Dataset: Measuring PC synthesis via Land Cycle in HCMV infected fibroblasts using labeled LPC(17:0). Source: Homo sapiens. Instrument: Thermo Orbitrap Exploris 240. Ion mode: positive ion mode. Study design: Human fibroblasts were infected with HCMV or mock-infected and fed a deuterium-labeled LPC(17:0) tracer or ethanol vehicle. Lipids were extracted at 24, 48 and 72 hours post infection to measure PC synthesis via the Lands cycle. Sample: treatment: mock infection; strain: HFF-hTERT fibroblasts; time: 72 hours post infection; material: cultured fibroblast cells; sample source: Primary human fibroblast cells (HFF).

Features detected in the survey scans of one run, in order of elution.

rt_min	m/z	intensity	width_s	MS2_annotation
6.84	918.6069	4.5e5	8
6.85	724.4888	9.9e5	7	C38H72NNaO8P+
6.86	774.5886	5.0e5	10
6.88	702.5070	2.8e6	7
6.89	757.5572	3.3e6	15
6.89	768.5555	2.5e6	11
6.89	784.5098	8.5e5	13
6.89	763.5314	8.3e5	14
6.90	789.5426	8.9e5	23
6.91	706.5381	2.1e7	9	C38H76NO8P [M+H]+
6.91	711.5695	3.5e6	9
6.93	492.4774	8.1e5	4	Cer 32:1;O2, C32H63NO3 [M+H-H2O]+
6.94	744.5535	4.1e7	13
6.94	729.5911	5.7e5	8	C41H82N2O6P+
6.95	766.5351	2.0e6	11	C41H78NNaO8P+
6.97	749.5850	1.3e7	14
6.97	756.5537	5.9e6	15	PC 34:3, C42H78NO8P [M+H]+
6.97	764.6402	6.5e5	6
6.98	705.5905	2.3e7	8	C39H82N2O6P+
6.98	586.5040	1.0e7	6	C34H64O6 [M+NH4]+
6.98	670.5979	9.3e6	5
6.98	656.5824	1.6e6	4	C39H78NO6+
6.98	628.5508	1.1e6	6
6.99	397.3313	3.5e6	6
6.99	425.3625	2.8e6	6
6.99	727.5725	2.6e6	7
6.99	591.4594	2.5e6	6
6.99	690.5066	1.8e6	8
6.99	712.4884	5.9e5	6
7.00	776.5188	5.7e5	7
7.05	732.5536	8.5e7	10
7.05	717.5904	1.9e7	7	C40H81N2O6P [M+H]+
7.05	737.5850	1.5e7	11
7.05	240.2685	5.9e6	4
7.05	754.5354	3.4e6	9
7.05	739.5707	1.2e6	6
7.05	822.5236	6.4e5	8
7.05	677.5826	6.2e5	6
7.05	933.5440	4.8e5	4
7.06	911.5616	1.9e6	4
7.06	887.5615	7.3e5	4	C45H85O13P [M+Na]+
7.06	714.5879	5.9e5	4
7.07	518.4928	8.9e5	4	C34H64NO2+
7.08	906.6064	6.4e6	4
7.08	629.5504	2.0e6	5
7.08	889.5799	1.7e6	4
7.08	605.5498	1.0e6	5	C39H73O4+
7.08	788.5443	9.9e5	9
7.08	865.5794	6.6e5	4
7.08	798.5269	6.5e5	14
7.08	760.4859	5.3e5	7
7.09	716.5225	2.5e7	5	C39H75NO8P+
7.09	770.5692	1.0e7	16
7.09	776.5439	3.6e6	7
7.09	781.5775	2.9e6	7
7.09	794.5695	2.1e6	10
7.09	728.5221	1.9e6	8
7.09	767.5609	1.9e6	8
7.09	752.5221	1.7e6	9	C42H75NO8P+
7.09	882.6062	1.6e6	5
7.09	512.5036	1.3e6	4	Cer 32:0;O2, C32H65NO3 [M+H]+
7.11	764.5229	1.4e6	5	C43H75NO8P+
7.11	1237.8140	7.7e5	4
7.11	575.5034	7.3e5	4
7.13	738.5046	2.6e6	7	C39H74NNaO8P+
7.13	806.5695	1.7e6	8	PC 38:6, C46H80NO8P [M+H]+
7.14	720.5539	1.5e7	9
7.14	782.5696	1.0e7	11
7.14	787.6008	4.6e6	8
7.14	799.6005	3.6e6	10
7.14	740.5226	3.5e6	6
7.14	762.5944	1.5e6	14
7.14	803.5579	6.3e5	16
7.14	537.5067	5.3e5	3
7.14	369.3516	4.9e5	6
7.15	758.5692	1.3e8	10
7.15	763.6004	3.5e7	13
7.15	725.5851	2.9e7	8
7.15	722.5130	9.1e5	5	C41H73NO7P+
7.15	536.5037	8.8e5	3	Cer 34:2;O2, C34H65NO3 [M+H]+
7.16	781.5518	2.9e6	8
7.16	1263.8299	2.8e6	4
7.16	724.5785	1.4e6	9
7.16	1285.8115	6.2e5	5
7.17	848.5389	7.9e5	9
7.17	762.5026	4.5e5	6
7.18	266.2842	2.8e6	4	C18H36N+
7.18	804.5530	6.0e5	9
7.19	780.5510	6.1e6	11	C42H80NO8P [M+Na]+
7.19	920.6216	1.4e6	5	PI 39:3, C48H87O13P [M+NH4]+
7.19	925.5780	7.9e5	5
7.19	506.4929	5.4e5	4
7.22	719.6061	3.5e7	6	C40H84N2O6P+
7.22	790.5346	1.3e6	4
7.22	832.5845	1.1e6	6	PC 40:7, C48H82NO8P [M+H]+
7.22	550.6285	5.3e5	5
7.22	748.4863	5.0e5	4
7.22	690.5435	4.5e5	10
7.23	704.5225	8.2e6	6
7.23	775.5989	6.8e6	16
7.23	741.5878	3.6e6	6	C40H83N2O6P [M+Na]+
7.23	709.5538	2.4e6	7
7.23	726.5046	1.9e6	6
7.23	716.6030	8.4e5	5
7.23	792.5501	7.5e5	11
7.23	730.5741	5.5e5	6
7.26	788.5191	9.1e5	6
7.26	967.6328	5.6e5	5
7.27	536.1652	8.5e6	4
7.27	766.5378	3.7e6	6
7.27	742.5383	2.3e6	9
7.27	692.5588	1.2e6	7
7.27	836.5390	1.0e6	9
7.27	814.5587	5.7e5	14
7.27	962.6779	5.1e5	6
7.28	746.5693	1.5e8	8
7.28	751.6005	1.1e8	9
7.28	768.5509	7.0e6	9	C41H80NNaO8P+
7.28	808.5850	6.2e6	8
7.28	750.5943	4.9e6	10
7.28	731.6057	4.4e6	7	SM 36:1;O2, C41H83N2O6P [M+H]+
7.28	503.1074	1.4e6	4
7.28	813.6162	1.1e6	9
7.28	1497.1619	4.6e5	4
7.29	519.1387	7.4e5	4
7.29	841.5703	7.0e5	6
7.29	674.5114	5.0e5	7
7.30	837.5432	5.6e5	7
7.31	784.5849	1.4e7	17	C44H82NO8P [M+H]+
7.32	781.5773	4.5e5	12
7.33	589.5188	5.6e5	6
7.34	730.5382	1.9e7	6
7.34	752.5207	4.2e6	7	C40H76NNaO8P+
7.34	812.5417	8.4e5	12
7.34	774.5024	8.1e5	7
7.36	778.5381	1.7e6	5	C44H77NO8P+
7.36	579.4023	7.2e5	5
7.36	1103.8662	5.0e5	4
7.37	772.5848	1.2e8	9	C43H83NO8P+
7.37	558.4726	2.2e7	6
7.37	642.5666	1.4e7	6
7.37	397.3313	1.2e7	6
7.37	796.5850	9.8e6	12	C45H83NO8P+
7.37	369.2999	5.0e6	6	C22H41O4+
7.37	254.2842	4.8e6	3
7.37	825.6163	4.5e6	7
7.37	628.5511	2.6e6	6
7.37	790.5598	2.3e6	17
7.37	600.5196	1.7e6	6
7.37	757.5534	1.7e6	8
7.37	425.3624	1.0e6	7	C26H49O4+
7.37	716.5586	1.0e6	12	C40H78NO7P [M+H]+
7.37	820.5848	7.0e5	7
7.37	818.5674	7.0e5	10
7.37	793.5574	5.5e5	11
7.37	541.4462	4.8e5	6
7.38	734.5694	3.6e7	8
7.38	739.6008	1.1e7	7
7.38	754.5382	6.2e6	5
7.38	794.5668	5.3e6	9
7.38	779.6227	5.2e6	12
7.38	563.4281	5.1e6	6
7.38	748.5301	2.4e6	4
7.38	776.5191	1.5e6	5
7.38	794.6263	9.7e5	7
7.38	862.5549	7.1e5	7
7.38	770.5095	7.1e5	4
7.38	585.4835	5.6e5	6
7.39	736.5291	5.6e5	5
7.42	780.6250	9.5e5	10
7.42	679.5981	5.7e5	5
7.43	777.6160	3.5e7	12
7.43	801.6161	2.4e7	9
7.43	639.6396	2.3e6	4
7.43	823.6007	1.4e6	10
7.43	746.5113	1.2e6	4
7.43	835.6037	7.3e5	12
7.43	564.5154	5.3e5	4
7.43	625.6239	4.8e5	3
7.44	520.5086	1.4e7	4	C34H66NO2+
7.44	538.5191	5.4e6	4	Cer 34:1;O2, C34H67NO3 [M+H]+
7.44	724.5280	4.8e6	5	C41H75NO7P+
7.44	718.5741	3.8e6	10
7.44	560.5010	2.8e6	4
7.44	721.6454	1.6e6	7
7.44	502.4980	8.3e5	4
7.44	665.6363	7.0e5	4
7.45	700.5273	6.4e5	7
7.45	764.5189	5.8e5	5
7.46	740.5205	3.9e6	6
7.47	718.5381	2.5e7	5	C39H77NO8P+
7.47	723.5694	1.3e7	5
7.47	762.6234	4.7e6	5
7.47	742.5388	2.9e6	5
7.47	834.6001	9.4e5	10	PC 40:6, C48H84NO8P [M+H]+
7.47	750.5597	7.8e5	2
7.47	1463.0824	6.5e5	2
7.47	722.5628	6.2e5	5
7.47	1441.1009	5.2e5	4
7.48	789.6161	5.5e7	7
